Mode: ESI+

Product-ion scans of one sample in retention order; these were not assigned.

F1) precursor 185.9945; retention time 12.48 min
Product m/z    norm. int.
=============================
84.9566        7.7
97.9921        9.9
99.0283        9.9
109.1010       7.3
112.9560       10.6
114.9546       28.5
115.9641       21.9
116.9726       73.7
116.9839       11.7
117.9529       8.4
117.9811       7.7
118.9683       18.2
119.9732       10.2
120.9796       8.8
126.9688       10.2
128.9498       7.7
130.1607       8.0
131.1581       9.5
132.9693       34.7
133.9729       8.4
134.9623       23.7
136.0469       8.0
138.1404       8.8
143.0117       8.4
143.9616       10.6
147.9879       10.2
148.9613       100.0
148.9747       17.9
149.9704       10.6
150.9600       33.9
151.9585       9.1
162.0134       9.5
163.0263       8.8
163.9796       12.0
167.9950       8.8
173.9759       12.4

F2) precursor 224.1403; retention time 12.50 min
Product m/z    norm. int.
=============================
80.0583        6.7
91.0543        53.0
91.0673        10.7
92.0580        6.7
93.0708        71.7
94.0773        12.9
104.0599       6.0
105.0451       19.5
116.9955       6.9
117.9795       9.9
119.0485       10.9
120.9476       6.4
121.0651       33.9
122.9577       5.8
133.9729       5.8
139.0631       6.7
143.9616       5.8
144.9514       6.0
148.9735       9.9
149.0260       9.2
151.0258       6.7
155.9758       6.9
155.9931       6.7
161.0057       6.2
161.9686       5.6
162.0115       5.8
163.0410       18.9
164.0384       7.1
165.0558       100.0
165.0824       17.0
165.9513       12.7
166.0583       17.4
179.9875       5.6
182.9612       5.8
183.9274       7.5
184.0188       8.2

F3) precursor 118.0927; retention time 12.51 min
Product m/z    norm. int.
=============================
91.0532        13.1
96.0320        17.9
99.0344        12.7
105.0350       11.2
106.1188       4.1
108.0132       14.2
118.0888       100.0

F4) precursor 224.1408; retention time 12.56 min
Product m/z    norm. int.
=============================
89.0384        5.1
89.0948        4.3
91.0549        65.8
93.0719        48.0
94.0723        4.7
100.1021       4.7
103.0521       9.1
105.0711       6.5
109.0067       6.5
116.9690       5.1
117.9329       5.1
117.9795       5.1
119.0512       15.6
121.0670       21.7
129.9959       7.5
133.9764       9.8
135.0470       6.3
136.9572       5.1
137.9731       4.7
147.9898       5.9
149.0196       5.3
149.9460       5.5
152.9281       5.1
163.0400       4.7
163.0810       13.2
165.0557       100.0
166.0502       4.7
169.0363       5.5
171.0625       4.9
177.9519       5.7
183.0731       6.7
195.0975       6.9
198.9933       5.1
199.8818       5.1
201.9889       5.1
219.8734       5.5

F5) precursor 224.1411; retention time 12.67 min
Product m/z    norm. int.
=============================
77.0384        6.5
79.0567        11.0
91.0551        47.4
93.0705        38.2
94.0427        5.6
94.0738        5.6
95.0548        7.0
103.0582       7.2
115.9679       7.9
116.9704       11.9
118.0377       6.1
119.0491       12.4
120.0503       6.5
120.9544       6.5
121.0634       24.0
130.9426       5.2
132.9754       5.2
135.0808       6.7
146.9859       6.5
147.1084       5.2
149.0196       6.1
150.9393       6.1
159.9420       10.8
161.9667       6.7
163.0771       6.3
165.0558       100.0
167.0598       7.0
168.9010       7.0
170.9424       5.4
178.1196       11.9
179.9773       5.2
200.9698       7.2
201.9787       9.9
204.1376       5.8
211.8667       7.0
220.9120       7.2

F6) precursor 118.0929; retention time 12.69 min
Product m/z    norm. int.
=============================
76.9847        59.4
87.1048        62.5
88.9345        100.0
90.9042        75.0
96.9824        84.4
97.8724        40.6
105.0397       78.1
107.0386       37.5
111.1153       25.0
111.9819       100.0
112.9674       75.0
115.9613       81.2

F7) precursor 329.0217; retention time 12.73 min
Product m/z    norm. int.
=============================
98.9833        100.0
107.9512       7.4
116.9965       16.2
159.9701       6.7
174.0325       6.2
175.0072       7.9
176.0416       6.2
177.1177       6.2
185.8800       6.2
195.0440       7.6
196.9750       6.7
200.9025       6.2
209.1150       6.7
215.1279       6.0
217.8940       6.0
219.8780       6.5
225.9943       6.5
241.2003       6.5
244.8875       6.2
245.0001       6.7
247.0098       7.9
247.1662       8.1
250.9300       6.5
252.9224       7.9
257.9747       7.6
262.1319       6.2
264.9077       6.2
266.9097       16.0
272.1017       7.9
281.9259       6.5
283.8827       6.2
285.0497       6.5
293.8499       7.2
297.2448       6.9
321.9862       6.5
327.0482       9.5

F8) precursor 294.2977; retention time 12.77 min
Product m/z    norm. int.
=============================
115.9646       65.1
135.9755       40.9
136.0058       42.4
149.0252       47.0
150.9976       40.9
154.0851       56.1
165.9714       42.4
179.1834       43.9
184.0084       40.9
185.0356       40.9
194.1429       45.4
201.8801       42.4
203.8992       45.4
204.8972       40.9
208.9003       48.5
211.9871       42.4
212.8773       54.5
213.8769       42.4
213.9216       71.2
219.8893       45.4
226.9065       74.2
227.9662       43.9
229.0191       42.4
229.8609       71.2
233.1730       50.0
246.9352       75.7
247.9657       100.0
248.0085       40.9
249.0276       42.4
249.9692       74.2
250.9397       54.5
259.2007       40.9
264.2625       75.7
268.9169       81.8
270.8784       40.9
272.8724       50.0

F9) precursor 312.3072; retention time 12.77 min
Product m/z    norm. int.
=============================
87.0734        5.7
91.0488        10.7
94.0634        6.3
96.0515        6.7
105.0335       11.6
107.0880       9.7
110.9573       6.3
115.0777       6.1
120.9847       6.5
126.0923       5.7
127.0378       5.7
133.9729       7.1
149.0271       6.9
154.0205       6.9
159.1309       6.1
161.1300       11.2
179.0768       5.9
184.1184       10.8
191.1788       6.5
210.1123       6.3
229.0896       8.5
237.0247       6.1
248.9407       6.1
251.1774       6.5
256.9235       12.8
257.8983       9.5
259.2411       9.7
260.2465       12.6
264.2636       28.4
264.2738       35.7
269.9620       6.1
276.2674       16.2
287.8973       6.5
294.2789       100.0
295.2806       31.8
295.9029       7.1

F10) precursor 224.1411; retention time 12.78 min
Product m/z    norm. int.
=============================
79.0533        17.8
91.0573        77.3
92.0493        65.1
93.0702        59.7
93.0833        11.1
94.0412        28.7
94.0679        10.5
95.0496        30.6
99.9490        7.0
103.0510       15.9
106.0258       14.3
114.9569       15.1
119.0711       7.6
120.0340       17.6
120.0458       26.8
121.0352       8.7
121.0531       58.9
121.0642       37.6
122.0685       12.2
132.0463       15.1
133.9729       7.0
149.0252       10.3
150.0454       7.6
152.9716       7.0
155.9781       11.4
163.0406       22.2
165.0535       100.0
165.0752       7.3
166.0552       15.9
179.1301       7.6
193.1225       7.3
195.1424       7.8
200.9806       7.3
202.8753       8.7
202.9887       7.3
222.1106       13.0

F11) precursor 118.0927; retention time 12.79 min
Product m/z    norm. int.
=============================
75.9286        22.8
83.1126        7.6
87.0048        41.3
88.9114        8.7
100.0516       7.6
105.0375       100.0
112.9690       25.0
116.0025       23.9

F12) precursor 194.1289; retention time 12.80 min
Product m/z    norm. int.
=============================
77.0371        6.5
81.0338        4.5
89.0370        6.9
90.0422        6.0
91.0605        6.5
103.0551       5.3
105.0689       36.1
105.0805       6.0
107.0516       45.9
108.0537       11.5
133.0637       22.5
133.9375       7.2
135.0465       100.0
135.0666       4.1
136.0489       13.2
136.0683       6.7
138.0666       7.7
148.0327       7.7
153.0209       6.5
153.0531       7.9
158.0071       5.5
160.0824       5.7
165.0398       5.7
169.9571       6.7
170.0050       6.0
171.9727       5.7
172.9115       5.0
172.9545       8.6
173.0504       7.2
175.1450       5.7
192.1091       8.1
192.1388       5.3

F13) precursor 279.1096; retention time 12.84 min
Product m/z    norm. int.
=============================
95.0041        10.0
105.9648       11.5
119.0577       10.7
121.0285       10.4
131.0460       13.7
135.9683       10.7
136.9510       19.3
141.9610       10.7
149.0244       100.0
153.9559       12.6
171.0373       19.6
173.0907       10.7
176.9806       20.0
177.9783       22.2
179.0020       21.5
184.0063       11.5
201.0489       19.3
203.0094       33.7
203.0803       10.0
210.0014       11.1
213.8836       10.4
216.9234       10.0
219.0586       51.8
219.1001       10.7
220.0744       17.8
223.0239       12.2
226.8904       11.5
231.8751       11.5
234.8849       12.6
235.9159       11.1
236.8857       11.9
237.0294       10.4
237.0789       10.0
240.9127       10.0
255.0229       10.7
255.8764       21.1

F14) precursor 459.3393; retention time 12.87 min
Product m/z    norm. int.
=============================
118.0377       18.6
119.0510       18.6
119.0811       18.6
139.9770       26.3
143.0831       21.6
174.0668       22.2
180.1252       22.2
184.0749       29.3
184.1039       19.8
197.0958       28.1
198.1240       20.4
221.1920       21.0
225.1347       22.8
234.1628       18.6
277.2155       100.0
277.2454       19.8
279.2872       18.6
297.8759       18.6
308.8612       28.1
319.8370       19.8
344.8253       19.2
388.8258       19.2
391.8079       24.0
396.8232       24.5
405.2787       48.5
406.8488       18.6
407.2935       18.6
413.3216       31.7
414.3008       24.5
423.2946       83.3
423.3690       18.6
424.2957       30.5
441.3022       41.9
442.2986       29.9
442.3270       30.5
457.1667       19.8

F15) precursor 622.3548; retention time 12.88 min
Product m/z    norm. int.
=============================
87.0448        61.3
88.0245        46.8
107.0909       50.0
121.1043       46.8
125.1024       51.6
127.0740       46.8
133.1061       50.0
140.1574       46.8
195.0654       48.4
202.0977       66.1
219.1431       51.6
227.1288       71.0
228.9542       48.4
256.0262       46.8
285.0730       48.4
287.8635       50.0
307.1144       48.4
315.2354       100.0
340.2638       50.0
354.8147       51.6
360.9106       50.0
376.8809       50.0
438.8316       82.3
442.1537       50.0
442.3165       80.6
444.2808       50.0
458.9523       50.0
502.8371       48.4
515.0728       53.2
522.2896       58.0
526.4014       51.6
533.1523       51.6
559.8871       72.5
589.7119       50.0
600.6919       48.4
602.2875       56.4

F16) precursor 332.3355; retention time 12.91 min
Product m/z    norm. int.
=============================
83.0875        9.0
90.0524        9.0
144.0902       8.1
148.9635       8.1
151.9849       8.1
155.1072       8.4
162.0934       7.9
166.1884       8.1
171.1746       9.0
186.9522       8.7
194.9067       9.8
196.9321       7.9
207.8751       16.3
217.8827       9.0
223.9714       8.4
228.8790       11.5
228.9357       9.3
233.9356       9.0
237.9164       9.0
252.9395       9.6
266.3048       10.7
266.9168       21.6
269.9344       8.1
269.9545       10.4
278.2863       26.1
279.2437       8.1
284.2968       19.9
284.9043       13.5
286.8769       12.6
286.8860       14.1
289.2808       9.0
290.9130       9.6
296.2953       100.0
309.8731       9.3
309.8984       12.6
314.3087       64.6

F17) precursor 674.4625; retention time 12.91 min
Product m/z    norm. int.
=============================
100.0803       9.0
118.0888       29.6
143.0284       20.8
184.0742       9.7
184.0899       31.4
184.1164       10.6
185.0941       7.9
201.0946       100.0
201.1219       10.1
202.1021       53.9
203.1128       14.0
204.0996       9.5
224.1667       8.8
246.0907       84.0
247.0937       14.4
535.3387       16.2
538.3851       12.0
558.3831       13.5
576.3959       19.2
576.4430       9.0
577.4086       17.8
577.4343       11.5
579.3773       8.6
594.3735       11.3
594.4114       29.6
595.4590       10.1
611.3710       9.5
612.4186       38.1
613.4084       10.8
613.4379       11.1
630.4288       14.7
630.4739       8.1
631.4274       18.7
638.4141       26.9
638.4716       8.6
639.3830       14.7

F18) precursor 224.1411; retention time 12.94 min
Product m/z    norm. int.
=============================
74.0172        7.2
89.0384        8.5
90.9480        10.8
91.0561        33.4
92.0595        9.8
93.0703        69.8
93.0846        9.5
95.0489        8.5
95.0996        8.9
102.0459       7.2
102.9634       17.4
103.0566       7.2
109.9549       8.9
115.9662       8.5
119.0511       9.5
121.0537       9.2
121.0627       63.3
121.0874       10.8
122.0681       9.8
122.0816       12.5
124.9723       10.5
132.9622       22.0
145.0676       7.9
146.9339       7.9
148.9629       10.5
150.9788       8.9
155.9725       21.0
159.9469       8.5
161.0620       9.2
163.0400       11.5
165.0552       100.0
171.9764       15.7
187.9657       22.0
190.9545       9.5
206.1196       7.9
217.9573       8.2

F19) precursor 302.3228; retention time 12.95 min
Product m/z    norm. int.
=============================
96.9432        10.5
113.0569       17.5
113.9637       12.1
146.1038       12.1
147.1214       8.9
147.1326       10.2
183.0627       9.9
188.9438       9.9
208.8693       9.6
220.9052       10.2
220.9325       10.5
224.9392       9.2
225.9000       10.5
226.9204       10.5
231.8984       15.0
233.8912       10.5
233.9036       19.4
236.9116       11.5
238.8831       8.9
238.9156       19.4
246.0051       8.9
248.8779       9.6
252.8762       10.5
253.9035       13.7
254.2897       39.8
255.2650       8.9
260.8521       8.9
266.2852       35.7
267.1473       8.9
278.1295       10.5
279.9194       9.9
280.8474       10.5
284.2937       100.0
284.3240       10.8
285.2964       47.5
300.3249       13.4

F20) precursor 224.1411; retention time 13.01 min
Product m/z    norm. int.
=============================
77.0371        8.0
79.0548        8.3
84.9410        7.7
89.0413        7.1
91.0540        81.3
92.0477        7.4
93.0701        91.7
94.0723        7.7
94.0827        6.5
103.0539       10.1
110.9621       7.4
115.9679       9.5
117.9894       8.0
118.0885       19.0
119.0477       19.0
119.9447       7.7
120.0570       8.3
121.0661       93.8
128.1046       8.9
132.9610       26.4
141.9847       7.4
146.9803       7.4
149.0271       11.3
155.9788       17.5
159.9488       7.4
161.9901       8.3
164.1011       8.9
165.0567       100.0
165.0890       8.0
166.0582       6.8
171.0905       8.9
171.9807       9.2
177.9560       9.8
196.9750       7.7
200.9698       8.0
222.1114       16.3

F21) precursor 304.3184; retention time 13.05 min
Product m/z    norm. int.
=============================
91.0541        100.0
93.9566        14.3
102.9681       11.7
105.0711       12.1
116.9912       11.0
120.0839       9.9
120.9763       10.6
134.9599       12.8
190.9820       11.4
192.9141       11.0
193.0140       11.4
194.0149       11.4
203.9954       9.9
204.2404       9.9
209.9016       11.7
210.9186       13.9
211.0320       11.7
212.2367       46.5
213.2406       25.6
213.8876       10.3
219.8666       12.1
220.9012       12.8
221.1373       11.7
243.8787       19.1
248.8956       17.2
249.9102       10.3
252.9067       12.8
252.9249       12.1
258.8976       9.9
259.8853       15.8
263.9990       9.9
271.8947       11.7
272.1724       11.0
282.6924       10.6
282.9035       10.3
299.8926       10.6

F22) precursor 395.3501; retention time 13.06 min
Product m/z    norm. int.
=============================
98.9856        29.3
115.0898       78.8
115.9699       59.6
116.0730       76.8
117.9562       34.3
182.0761       30.3
191.9139       35.4
207.9765       33.3
209.8948       56.6
210.9075       33.3
211.1521       32.3
211.1832       32.3
218.8396       33.3
219.8802       30.3
222.0488       31.3
228.8963       33.3
231.0576       33.3
233.8990       38.4
236.8817       60.6
243.1705       33.3
253.8925       86.9
268.9055       55.6
270.0652       42.4
294.9504       35.4
300.9096       57.6
305.0255       32.3
322.8383       30.3
330.9075       36.4
331.4130       30.3
332.3073       100.0
333.8543       46.5
349.8375       35.4
351.1764       34.3
351.8710       35.4
355.9489       36.4
395.3551       32.3

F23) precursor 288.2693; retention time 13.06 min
Product m/z    norm. int.
=============================
88.0805        17.9
106.0876       79.6
118.9672       30.9
132.0855       22.2
132.9790       20.4
139.0397       17.3
143.0831       17.3
149.1074       19.1
151.9778       21.6
156.0791       16.7
172.9920       17.9
183.9150       19.1
184.0333       22.8
192.9332       18.5
201.8649       20.4
203.9014       17.9
220.0891       18.5
222.9348       18.5
224.9255       17.9
225.9506       17.9
225.9828       19.1
226.2107       18.5
227.1996       100.0
227.2089       72.9
236.8668       20.4
240.2716       19.1
244.8885       30.9
245.0193       21.0
248.8827       27.8
248.8935       19.1
262.8983       21.0
262.9802       21.0
263.8896       17.3
265.0572       22.2
281.8959       29.0
284.8870       20.4

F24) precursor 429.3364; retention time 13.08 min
Product m/z    norm. int.
=============================
89.0572        43.4
167.0816       24.8
178.0017       31.9
184.0728       100.0
186.0679       24.8
195.9237       25.7
220.0573       30.1
236.9092       25.7
253.8655       34.5
264.8878       27.4
275.8295       42.5
280.9167       28.3
297.3636       25.7
303.8129       30.1
303.8716       30.1
305.9030       31.9
309.8070       48.7
314.1563       31.0
317.2598       30.1
323.8238       33.6
328.8152       26.5
342.1584       31.0
364.9906       31.9
365.0901       25.7
365.1720       27.4
368.8584       28.3
383.3032       68.2
385.1849       25.7
388.0595       26.5
389.8196       25.7
392.0018       27.4
392.0897       25.7
401.3251       26.5
401.8129       28.3
424.3019       28.3
425.1474       27.4

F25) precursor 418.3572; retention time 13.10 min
Product m/z    norm. int.
=============================
101.0278       60.8
143.9818       64.7
161.0815       56.9
228.8685       56.9
250.0215       62.8
251.9228       58.9
256.1512       60.8
256.9578       70.6
265.1170       84.3
269.1377       80.4
287.8791       68.6
297.0733       60.8
322.0302       58.9
323.8927       60.8
332.8470       60.8
337.9100       56.9
346.0829       56.9
353.8360       100.0
354.8724       64.7
355.8304       80.4
356.8365       68.6
362.6518       64.7
366.9264       60.8
369.0583       62.8
371.1316       64.7
371.8411       82.4
380.2495       62.8
392.7933       70.6
392.8570       62.8
398.2001       82.4
399.0804       70.6
399.1049       100.0
399.2700       64.7
403.1857       62.8
404.2715       62.8
413.9349       74.6

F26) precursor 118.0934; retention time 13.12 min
Product m/z    norm. int.
=============================
74.9420        58.7
83.9295        100.0
84.0419        17.4
97.0518        60.8
104.0193       73.9
105.0366       78.2
111.9431       32.6
113.9687       50.0

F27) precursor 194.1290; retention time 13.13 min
Product m/z    norm. int.
=============================
79.0548        6.8
82.0359        7.6
85.9642        7.3
89.0399        6.1
91.0532        7.3
94.0501        4.1
102.9494       5.4
105.0707       14.9
107.0506       46.8
107.0671       6.3
108.0546       6.6
117.9329       7.8
118.0460       9.3
133.0730       14.1
133.9286       5.4
133.9694       5.9
135.0450       100.0
136.0399       16.1
137.0504       8.8
173.9396       7.8
176.0721       5.6
188.9985       6.3
190.9904       6.6
192.1388       4.9

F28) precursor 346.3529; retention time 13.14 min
Product m/z    norm. int.
=============================
83.0512        4.6
91.9640        4.1
141.0687       4.8
168.9607       4.8
174.9020       4.2
177.1136       4.2
195.0462       4.4
196.1445       4.5
204.9257       4.1
213.0774       8.1
216.9054       4.2
226.1140       4.1
230.8865       5.8
259.9251       7.3
260.7631       5.0
263.2775       5.4
280.2974       8.3
284.8844       4.8
292.3021       9.0
298.3056       4.2
310.3089       97.5
310.3458       13.2
311.3132       15.6
321.9329       4.2
328.3207       100.0
328.3743       9.3
329.3240       11.8
330.3493       4.9

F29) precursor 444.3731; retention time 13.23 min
Product m/z    norm. int.
=============================
95.0907        59.0
145.1026       53.6
146.0909       55.4
155.0748       76.8
155.0852       80.4
162.1304       51.8
167.8879       51.8
185.1338       80.4
188.1535       53.6
193.0906       53.6
197.0589       59.0
207.9478       55.4
218.8917       66.1
223.1337       62.5
229.1233       60.7
289.0074       53.6
322.9044       59.0
328.2603       60.7
332.8610       57.2
334.8217       57.2
337.1282       60.7
342.8440       57.2
352.8882       80.4
358.8152       100.0
371.8840       53.6
379.3128       53.6
381.3176       75.0
385.8522       60.7
397.1988       62.5
404.7826       59.0
407.2719       59.0
411.6893       71.5
421.2330       59.0
425.2800       55.4
434.8003       53.6
442.3276       57.2

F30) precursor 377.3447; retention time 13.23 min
Product m/z    norm. int.
=============================
83.0847        60.4
107.0845       48.3
117.9562       53.5
135.9690       70.7
142.0755       74.2
142.1690       48.3
149.0158       48.3
153.1288       53.5
186.1159       55.2
198.1219       48.3
203.8730       48.3
215.0988       65.5
223.9920       44.8
225.8932       70.7
227.8946       44.8
230.9017       44.8
234.8849       44.8
244.8875       63.8
250.0820       58.6
257.8936       51.7
265.9123       81.0
266.9422       53.5
269.8765       46.6
279.2232       44.8
281.8899       53.5
291.9322       48.3
309.0302       60.4
314.9246       100.0
315.9659       60.4
318.0347       46.6
334.1777       53.5
348.9138       48.3
350.8265       48.3
359.1619       51.7
368.7937       50.0
375.2985       53.5

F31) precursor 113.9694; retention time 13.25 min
Product m/z    norm. int.
=============================
78.9310        17.4
80.9319        17.4
81.0255        7.6
98.0062        100.0
103.9381       13.6
104.9554       37.9
105.0476       31.8
107.0132       27.3

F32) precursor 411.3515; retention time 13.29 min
Product m/z    norm. int.
=============================
131.0852       50.3
133.1132       20.0
149.1304       21.3
159.1271       21.3
175.1146       23.9
180.9974       23.9
184.0686       32.9
190.8868       20.0
197.1298       31.6
199.1352       34.8
205.8647       20.6
239.1908       20.6
239.2429       20.6
240.0344       20.0
242.9319       35.5
244.0306       20.6
253.1562       25.2
261.8915       20.0
269.1779       22.6
287.8271       23.9
290.8999       21.3
295.8424       24.5
306.8355       22.6
313.8904       26.4
323.2275       27.7
326.8611       20.0
334.8581       31.0
340.8034       21.9
353.8436       21.3
355.3657       21.9
360.8142       27.7
371.1870       53.6
393.3160       100.0
394.3072       32.9
395.3246       25.8
404.8424       25.2

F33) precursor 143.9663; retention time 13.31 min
Product m/z    norm. int.
=============================
83.0526        20.2
93.9551        22.8
102.9665       11.4
104.9503       18.4
111.0815       9.6
114.0618       21.9
114.9579       16.7
116.9701       77.2
116.9806       28.1
117.9606       48.2
118.9627       74.6
121.9665       100.0
122.9390       18.4
122.9730       10.5
123.8641       7.9
126.0510       8.8
129.0176       21.1
129.9670       19.3
132.9737       32.4
137.9713       21.9
138.9530       23.7
139.1444       8.8
142.0450       26.3

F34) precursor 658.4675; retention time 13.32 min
Product m/z    norm. int.
=============================
91.0532        4.1
169.0670       9.0
183.0812       9.0
184.0891       8.4
185.0954       10.0
186.0908       4.1
201.0909       26.8
202.0992       56.5
202.1239       7.0
203.1006       9.0
246.0926       100.0
247.0934       12.3
248.0816       5.2
248.0926       6.2
329.2012       5.6
377.3249       7.1
393.3244       4.2
597.4283       7.0
614.4512       12.0
615.4415       5.4

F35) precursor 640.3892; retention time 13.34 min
Product m/z    norm. int.
=============================
124.0737       24.4
140.0666       38.5
149.0700       28.9
188.0925       33.3
199.1121       23.7
203.1087       22.2
203.9692       23.7
207.8838       24.4
212.8684       23.0
216.1080       23.7
223.8935       23.0
248.0864       24.4
292.0630       26.7
320.0882       25.2
329.8266       45.9
335.9683       23.7
337.2756       100.0
338.2888       35.5
347.9365       23.0
348.9709       25.2
351.8250       25.2
463.0576       28.1
464.9338       26.7
465.0758       23.7
502.0685       25.2
506.7787       23.0
539.7098       25.2
539.8112       25.9
556.3032       29.6
558.7612       24.4
570.0936       24.4
572.9664       25.2
575.0093       25.9
579.0310       36.3
586.3203       40.7
588.9836       25.9

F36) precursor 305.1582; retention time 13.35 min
Product m/z    norm. int.
=============================
109.0277       11.9
137.0263       10.6
165.0169       16.5
165.0283       5.9
193.0136       100.0
194.0162       17.1
211.0257       13.8

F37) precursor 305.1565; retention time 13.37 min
Product m/z    norm. int.
=============================
81.0342        5.0
109.0281       7.3
137.0232       5.1
165.0193       12.8
193.0137       100.0
193.0471       4.1
194.0177       9.7
211.0252       23.0

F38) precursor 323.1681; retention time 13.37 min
Product m/z    norm. int.
=============================
81.0335        5.3
109.0286       14.4
137.0236       9.6
165.0187       28.4
193.0132       100.0
194.0170       11.3
211.0244       24.5
305.1389       66.2
306.1426       15.5

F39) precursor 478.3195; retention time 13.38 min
Product m/z    norm. int.
=============================
95.0851        4.3
258.9734       5.1
337.2757       100.0
338.2766       16.5
394.1142       13.2
410.1035       4.1

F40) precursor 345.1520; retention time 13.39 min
Product m/z    norm. int.
=============================
85.0300        25.2
85.0624        27.0
95.0489        22.6
107.0861       27.0
123.0103       30.4
148.9710       29.6
153.0720       24.4
157.0771       25.2
173.8891       21.7
190.9650       26.1
193.0099       41.7
193.8785       21.7
194.0597       21.7
196.8827       24.4
204.0851       34.8
215.1459       24.4
221.2261       25.2
225.8977       22.6
226.8912       40.0
226.9342       25.2
240.8771       23.5
249.8521       23.5
251.9180       25.2
279.9092       32.2
281.0167       23.5
281.9025       42.6
283.9085       23.5
292.0917       25.2
297.8982       32.2
303.9250       26.1
309.2429       26.1
310.3071       24.4
326.1585       22.6
327.0604       22.6
327.1961       30.4
328.3230       100.0
